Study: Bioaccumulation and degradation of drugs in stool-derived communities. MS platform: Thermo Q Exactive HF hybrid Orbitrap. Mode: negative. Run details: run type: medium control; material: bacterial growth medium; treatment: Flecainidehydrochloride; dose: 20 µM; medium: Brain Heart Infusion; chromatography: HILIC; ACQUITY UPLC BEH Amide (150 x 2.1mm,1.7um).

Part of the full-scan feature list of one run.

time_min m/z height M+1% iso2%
1.60 410.134 1.7e5 - -
1.60 621.326 1.6e5 - -
1.60 381.116 1.5e5 - -
1.60 205.029 1.4e5 - -
1.60 183.077 1.4e5 - -
1.60 236.999 1.4e5 - -
1.60 160.061 1.0e6 - -
1.60 393.134 9.3e5 17 -
1.60 478.186 2.8e5 - -
1.60 347.146 2.4e5 - -
1.60 80.964 2.4e5 - -
1.60 314.136 2.3e5 - -
1.60 189.040 2.0e5 - -
1.61 323.014 1.6e5 - -
1.61 653.352 1.4e5 - -
1.61 330.051 1.4e5 - -
1.62 61.987 8.5e5 - -
1.62 254.090 7.3e5 - -
1.62 94.994 5.6e5 - -
1.62 362.165 4.8e5 - -
1.62 222.063 3.3e5 - -
1.62 402.188 2.7e5 - -
1.62 437.124 1.9e5 - -
1.62 470.234 1.7e5 - -
1.62 313.032 1.5e5 - -
1.62 327.176 6.9e5 - -
1.62 268.105 5.0e5 - -
1.62 180.052 4.9e5 - -
1.62 197.042 3.6e5 - -
1.62 113.006 3.6e5 - -
1.62 440.166 3.4e5 - -
1.62 614.287 3.0e5 - -
1.62 327.078 2.5e5 - -
1.62 263.104 2.1e5 - -
1.62 379.118 1.6e5 - -
1.62 267.010 1.5e5 - -
1.62 257.005 1.4e5 - -
1.63 197.129 1.4e6 10 -
1.63 277.096 9.3e5 18 34
1.63 60.280 8.0e5 - -
1.63 60.279 7.8e5 - -
1.63 325.081 6.6e5 - -
1.63 285.055 5.1e5 - -
1.63 100.933 4.6e5 - -
1.63 372.160 4.4e5 - -
1.63 181.017 2.9e5 - -
1.63 527.182 2.3e5 - -
1.63 403.172 1.9e5 - -
1.63 133.611 1.7e5 - -
1.63 437.241 1.6e5 - -
1.63 242.175 1.5e5 - -
1.63 458.178 1.5e5 - -
1.63 120.814 1.5e5 - -
1.63 172.020 1.4e5 - -
1.63 240.071 1.4e5 - -
1.63 387.119 1.4e5 - -
1.64 469.231 7.3e5 - -
1.64 242.117 6.5e5 - -
1.64 376.174 5.9e5 - -
1.64 505.229 4.2e5 - -
1.64 341.045 4.2e5 - -
1.64 387.050 3.9e5 - -
1.64 313.131 3.0e5 - -
1.64 616.300 2.1e5 - -
1.64 359.136 2.0e5 - -
1.64 419.149 1.8e5 - -
1.64 120.811 1.7e5 - -
1.64 139.006 1.4e5 - -
1.64 315.028 1.4e5 - -
1.64 317.007 1.4e5 - -
1.64 349.013 1.3e5 - -
1.64 220.098 3.6e5 - -
1.64 309.107 3.5e5 - -
1.64 167.056 3.5e5 - -
1.64 170.023 3.4e5 - -
1.64 107.035 2.6e5 - -
1.64 358.162 2.1e5 - -
1.64 395.077 1.8e5 - -
1.64 779.294 1.7e5 - -
1.65 111.019 9.9e5 - -
1.65 374.172 3.3e5 - -
1.66 208.061 4.3e5 - -
1.66 140.035 3.9e5 - -
1.66 285.019 1.7e5 - -
1.66 460.121 1.5e5 - -
1.66 345.038 1.3e5 - -
1.66 288.109 3.0e5 - -
1.66 299.034 2.9e5 - -
1.66 471.174 2.9e5 - -
1.66 237.007 2.6e5 - -
1.66 413.183 2.4e5 - -
1.66 468.075 2.0e5 - -
1.66 542.226 2.0e5 - -
1.66 416.131 1.8e5 - -
1.66 391.136 1.7e5 - -
1.66 121.297 1.7e5 - -
1.66 339.096 1.4e5 - -
1.66 91.004 1.4e5 - -
1.66 536.309 1.4e5 - -
1.67 333.094 7.4e5 - -
1.67 241.184 3.9e5 - -
1.67 379.082 3.4e5 - -
1.67 570.242 3.2e5 - -
1.67 273.109 2.7e5 - -
1.67 455.252 2.4e5 - -
1.67 360.998 2.2e5 - -
1.67 534.294 2.2e5 - -
1.67 421.093 1.9e5 - -
1.67 100.003 1.9e5 - -
1.67 252.088 1.8e5 - -
1.67 371.071 1.8e5 - -
1.67 484.989 1.6e5 - -
1.67 617.230 1.4e5 - -
1.67 311.168 1.4e5 - -
1.67 121.299 1.4e5 - -
1.68 342.987 1.3e6 10 -
1.68 327.024 1.2e6 11 28
1.68 200.056 6.7e5 - -
1.68 60.765 6.1e5 - -
1.68 244.059 5.8e5 - -
1.68 72.266 5.2e5 - -
1.68 152.035 4.2e5 - -
1.68 487.132 3.6e5 - -
1.68 518.225 3.1e5 - -
1.68 494.122 2.6e5 - -
1.68 373.089 2.6e5 - -
1.68 389.062 2.4e5 - -
1.68 133.079 2.3e5 - -
1.68 244.131 2.2e5 - -
1.68 137.035 1.8e5 - -
1.68 529.125 1.7e5 - -
1.68 271.021 1.5e5 - -
1.68 403.077 1.4e5 - -
1.69 110.024 9.0e5 - -
1.69 495.118 8.6e5 22 -
1.69 60.766 7.6e5 - -
1.69 72.268 5.2e5 - -
1.69 244.082 5.2e5 - -
1.69 452.131 4.5e5 24 -
1.69 311.050 3.8e5 - -
1.69 459.174 3.3e5 - -
1.69 404.131 3.0e5 - -
1.69 504.184 2.9e5 - -
1.69 361.089 2.8e5 - -
1.69 388.993 2.4e5 - -
1.69 436.104 1.5e5 - -
1.69 383.991 1.4e5 - -
1.69 66.143 1.3e5 - -
1.69 242.001 1.3e5 - -
1.69 89.263 1.3e5 - -
1.69 347.073 1.2e6 14 -
1.69 405.115 4.5e5 - -
1.69 381.061 3.0e5 - -
1.69 344.074 2.3e5 - -
1.69 232.029 1.8e5 - -
1.69 245.077 1.5e5 - -
1.70 379.101 1.1e6 17 -
1.70 448.158 7.5e5 25 -
1.70 136.028 6.2e5 - -
1.70 339.065 5.8e5 - -
1.70 118.040 5.0e5 - -
1.70 385.089 4.7e5 - -
1.70 262.039 4.7e5 - -
1.70 92.024 4.2e5 - -
1.70 181.036 2.5e5 - -
1.70 146.045 2.4e5 - -
1.70 299.016 2.1e5 - -
1.70 192.023 1.6e5 - -
1.70 432.126 1.5e5 - -
1.70 421.068 1.4e5 - -
1.71 544.169 1.5e6 28 -
1.71 518.145 6.4e5 - -
1.71 503.200 3.5e5 - -
1.71 282.039 2.6e5 - -
1.71 234.956 2.3e5 - -
1.71 341.040 2.1e5 - -
1.71 517.216 1.8e5 - -
1.71 305.023 1.3e5 - -
1.71 435.119 7.1e5 - -
1.71 322.105 6.6e5 24 -
1.71 260.114 5.1e5 - -
1.71 451.067 4.1e5 - -
1.71 245.114 3.4e5 - -
1.71 204.981 2.4e5 - -
1.71 349.127 2.2e5 - -
1.71 572.258 2.2e5 - -
1.71 493.125 2.1e5 - -
1.71 173.926 1.7e5 - -
1.71 517.149 1.7e5 - -
1.71 281.044 1.5e5 - -
1.71 214.085 1.4e5 - -
1.72 169.098 6.3e5 - -
1.72 263.071 5.3e5 - -
1.72 317.978 3.0e5 - -
1.72 335.111 3.0e5 - -
1.72 370.100 2.6e5 - -
1.72 402.129 1.8e5 - -
1.72 182.045 1.8e5 - -
1.72 235.082 1.6e5 - -
1.72 296.125 1.5e5 - -
